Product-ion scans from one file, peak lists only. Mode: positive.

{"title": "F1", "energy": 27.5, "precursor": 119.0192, "peak_mz": [101.026, 119.019, 83.015, 101.009, 59.999, 100.025, 78.010], "intensity": [100, 75, 38, 17, 8, 4, 1]}

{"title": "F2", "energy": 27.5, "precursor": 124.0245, "peak_mz": [119.019, 101.026, 83.015, 101.009, 119.036, 100.025, 82.015, 118.035, 54.083], "intensity": [100, 80, 32, 28, 22, 15, 8, 6, 2]}

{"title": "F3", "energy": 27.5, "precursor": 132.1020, "peak_mz": [86.097, 132.102], "intensity": [100, 2]}

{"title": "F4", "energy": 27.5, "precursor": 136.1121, "peak_mz": [91.055, 136.112], "intensity": [100, 15]}

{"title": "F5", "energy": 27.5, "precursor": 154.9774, "peak_mz": [149.972, 131.961, 100.025], "intensity": [100, 96, 56]}

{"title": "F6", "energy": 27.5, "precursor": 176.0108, "peak_mz": [132.021, 176.011], "intensity": [100, 23]}

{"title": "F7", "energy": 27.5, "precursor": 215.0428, "peak_mz": [215.043, 151.720, 152.966, 61.966, 70.217, 66.249, 80.819, 61.721, 57.262, 52.839], "intensity": [100, 57, 49, 48, 45, 43, 42, 42, 40, 37]}

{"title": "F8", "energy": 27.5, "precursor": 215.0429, "peak_mz": [116.071, 72.082, 132.959, 70.066, 150.969, 173.985, 215.044, 131.974, 191.972, 191.995, 155.974, 55.055, 149.985, 86.097, 197.112, 129.995, 134.083, 72.938, 84.045, 198.078, 91.912, 66.086, 110.071, 126.064], "intensity": [100, 67, 22, 20, 20, 16, 12, 12, 10, 7, 6, 4, 3, 3, 2, 2, 2, 2, 2, 2, 2, 1, 1, 1]}

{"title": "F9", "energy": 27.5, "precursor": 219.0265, "peak_mz": [94.930, 219.027, 98.072], "intensity": [100, 13, 10]}

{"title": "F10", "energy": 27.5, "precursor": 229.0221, "peak_mz": [70.066, 142.087, 84.081, 183.003, 80.960], "intensity": [100, 90, 73, 56, 50]}

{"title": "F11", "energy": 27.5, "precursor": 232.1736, "peak_mz": [72.082, 73.085, 86.097, 87.100, 232.174, 55.055, 133.106, 132.102, 56.059, 186.169, 61.040, 85.029, 84.081, 114.056, 130.050], "intensity": [100, 54, 37, 26, 9, 7, 6, 5, 5, 4, 3, 2, 2, 2, 1]}

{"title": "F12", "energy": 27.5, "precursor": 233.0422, "peak_mz": [74.061, 86.097, 132.077, 233.041, 72.082, 100.906], "intensity": [100, 57, 54, 34, 32, 24]}

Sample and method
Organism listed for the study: Astragalus membranaceus
Instrument: Q Exactive
Project: Reference metabolome of Astragalus membranaceus, several tissues, redundant spectra removed
